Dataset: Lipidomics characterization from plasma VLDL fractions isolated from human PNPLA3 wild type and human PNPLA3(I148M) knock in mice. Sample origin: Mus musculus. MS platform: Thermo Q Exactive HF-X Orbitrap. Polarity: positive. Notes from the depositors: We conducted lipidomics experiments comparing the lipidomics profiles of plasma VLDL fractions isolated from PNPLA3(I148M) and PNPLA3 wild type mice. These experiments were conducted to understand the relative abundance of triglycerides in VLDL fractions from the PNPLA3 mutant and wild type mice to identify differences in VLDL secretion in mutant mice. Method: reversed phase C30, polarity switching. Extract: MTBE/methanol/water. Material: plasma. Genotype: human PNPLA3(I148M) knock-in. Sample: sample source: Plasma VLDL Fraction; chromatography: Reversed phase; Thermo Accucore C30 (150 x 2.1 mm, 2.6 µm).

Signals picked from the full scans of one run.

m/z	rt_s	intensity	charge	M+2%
353.9359	56	6.5e5	-	-
217.1047	60	1.1e7	1	1
218.0457	60	6.5e6	1	4
261.1307	60	2.9e6	1	-
239.1490	60	1.4e6	1	4
240.0275	60	1.4e6	-	-
213.0906	60	1.3e6	-	-
259.0722	60	1.3e6	-	-
202.1801	60	1.2e6	1	-
327.2503	60	1.1e6	1	-
305.1569	60	9.3e5	1	-
300.2015	60	7.1e5	1	-
256.1753	60	6.9e5	-	-
344.2278	60	6.8e5	1	-
226.9514	60	6.1e5	-	-
388.2539	60	5.7e5	-	-
281.0541	60	5.4e5	-	-
355.2816	60	4.5e5	1	-
371.2767	60	4.3e5	1	-
349.1830	60	4.0e5	-	-
212.1492	63	7.1e5	1	-
239.1114	64	1.1e6	1	-
213.1095	64	4.5e5	-	-
231.1199	64	4.4e5	-	-
215.1254	65	4.0e6	-	-
243.1202	66	4.3e5	-	-
255.1062	67	4.2e5	-	-
229.1410	68	3.9e6	1	-
257.1358	68	3.5e6	1	-
273.1670	68	2.5e6	1	-
233.0784	68	1.9e6	1	-
216.1287	68	4.8e5	-	-
285.1307	68	4.3e5	-	-
252.1805	69	5.7e5	-	-
251.1855	70	8.4e5	1	-
315.1776	70	7.6e5	1	-
267.1566	70	5.3e5	-	-
299.1099	71	1.2e7	1	2
261.1096	71	8.5e6	1	1
207.1591	71	2.5e6	1	-
224.1856	71	1.6e6	1	33
294.1545	71	1.6e6	1	-
235.1540	71	5.7e5	-	-
309.1670	71	5.6e5	1	-
293.1956	71	4.0e5	-	-
277.1280	72	2.2e6	1	-
322.1858	72	8.6e5	1	-
244.1907	72	5.2e5	-	-
236.1622	72	4.9e5	-	-
310.2222	72	4.6e5	-	-
214.1801	73	6.4e5	1	-
279.0931	74	9.4e5	1	-
250.1776	74	8.3e5	-	-
239.1277	74	6.5e5	1	-
228.1958	76	1.5e6	1	-
207.1702	76	1.0e6	1	-
317.1357	79	9.1e5	1	-
393.2857	79	7.3e5	1	-
230.1903	79	5.6e5	1	-
376.2589	79	4.7e5	1	-
299.1826	80	8.0e5	1	-
242.0347	82	5.0e5	-	-
271.1877	83	7.5e5	1	-
266.2324	83	6.2e5	1	-
244.2059	84	1.5e7	1	2
315.1223	84	1.5e6	1	-
249.2059	84	1.1e6	1	-
225.1960	84	1.1e6	1	-
337.1043	85	1.3e7	1	3
332.1490	86	3.4e6	1	3
360.1802	86	9.4e5	1	-
353.0783	86	4.0e5	1	-
288.2895	88	6.7e5	1	-
272.2582	89	5.6e5	1	-
242.2841	90	4.6e5	1	-
403.3893	97	1.1e6	1	-
304.2997	97	5.7e5	1	-
306.2636	98	2.8e6	1	2
268.1906	98	4.0e5	-	-
429.4050	104	1.0e6	1	-
474.3063	105	4.7e5	1	-
479.2615	106	6.7e5	1	-
365.1358	106	1.2e7	1	3
343.1538	106	3.4e6	1	-
388.2116	106	1.8e6	1	3
381.1097	106	5.7e5	1	-
360.1803	107	5.0e6	1	3
431.2176	107	6.9e5	1	-
312.2295	111	6.0e5	1	-
252.1957	111	4.9e5	1	-
267.1718	112	6.0e6	1	-
355.2352	112	4.1e5	1	-
455.4206	117	7.4e5	1	-
279.1589	118	7.6e6	1	2
301.1408	118	2.3e6	1	-
324.2166	118	9.7e5	1	-
342.1674	118	5.6e5	-	-
378.3209	118	4.3e5	1	-
288.2531	119	4.8e5	1	-
475.4469	122	5.0e5	1	-
431.4207	127	1.3e7	1	4
501.4625	132	4.7e5	1	-
332.3308	135	7.2e5	1	-
457.4363	136	1.1e7	1	5
425.2144	139	8.8e5	1	-
403.2325	139	8.6e5	1	-
355.9341	140	4.9e5	-	-
387.3943	143	1.0e6	1	-
445.4363	150	4.5e5	1	-
353.9359	152	1.1e6	-	-
413.4100	154	9.3e5	1	-
330.3364	166	1.0e6	1	-
356.3520	179	9.7e5	1	-
459.4520	183	8.8e6	1	5
415.4257	189	6.2e5	1	-
556.4422	190	6.8e5	-	-
464.3584	201	1.6e6	1	5
529.3997	202	2.3e7	1	5
528.3935	202	1.6e6	-	-
376.2633	202	5.7e5	1	-
268.2997	202	4.8e5	1	-
632.4736	207	4.2e5	1	-
588.4474	209	8.7e5	1	7
487.3525	210	1.3e6	1	4
544.4212	213	1.4e6	1	7
415.4257	213	5.9e5	1	-
500.3947	216	1.9e6	1	6
456.3684	218	2.2e6	1	4
654.3324	220	5.9e5	1	9
412.3420	221	1.3e6	1	-
417.2975	221	4.8e5	1	-
636.4239	232	1.3e6	1	9
358.3678	248	9.3e5	1	-
312.3623	254	6.2e5	1	-
284.2946	255	1.5e6	1	-
374.3628	275	4.6e5	1	-
540.4472	292	8.2e5	-	-
354.3001	292	8.1e5	1	-
325.2711	300	2.1e6	1	2
303.2891	301	5.9e5	1	-
320.3157	301	4.0e5	1	-
382.4405	318	1.6e6	1	-
226.1801	338	7.9e5	1	-
628.1949	366	4.1e5	1	41
284.2947	386	2.7e6	1	-
672.5257	394	4.8e5	-	-
658.5103	395	8.5e5	-	-
496.4209	401	7.6e5	-	-
600.4684	402	5.6e5	-	-
615.4876	402	4.0e5	-	-
571.4614	403	4.3e5	-	-
483.4087	403	4.2e5	-	-
688.5209	405	4.2e5	-	-
644.4947	405	4.6e5	-	-
702.5368	407	5.9e5	-	-
454.2927	409	4.6e5	1	-
391.2841	410	2.8e6	1	4
413.2661	410	1.8e6	1	-
746.5626	413	4.4e5	-	-
628.4996	413	6.1e5	-	-
371.3153	416	5.5e5	1	-
393.2977	417	8.6e5	1	-
452.3946	423	6.5e5	-	-
584.4735	430	7.6e5	-	-
719.6496	432	4.2e5	-	-
739.5735	435	4.4e5	1	18
699.6040	436	1.0e6	1	-
745.6571	436	6.5e5	-	-
789.6832	440	1.2e6	1	-
683.6090	440	4.2e5	-	-
701.6195	441	1.6e7	1	-
721.5854	441	7.0e5	1	-
746.6769	441	5.0e5	-	-
723.6013	442	6.9e6	1	13
718.6464	442	8.5e5	-	-
681.6508	444	6.4e6	1	12
702.2138	444	5.8e5	1	50
406.3290	444	4.0e5	-	-
312.3258	460	7.6e5	1	-
422.3414	480	6.7e5	1	-
338.3415	494	1.6e6	1	-
360.3234	500	5.1e5	-	-
729.6507	504	6.4e5	1	30
776.2328	516	4.2e5	1	52
466.5349	581	5.9e5	1	-
393.3389	607	1.6e6	-	-
657.5932	616	2.4e6	1	23
745.6570	618	4.0e5	-	-
679.5751	620	1.4e6	1	-
637.6245	623	6.2e5	1	-
801.5986	630	1.3e6	1	14
683.6090	645	6.5e5	-	-
255.1062	655	4.6e5	-	-
801.5985	658	1.5e6	1	13
493.4730	672	6.4e5	-	-
494.5660	676	2.4e6	1	7
393.3382	711	5.5e5	-	-
744.7010	722	4.1e5	-	-
730.6815	722	5.2e5	-	-
703.6551	723	1.7e6	1	-
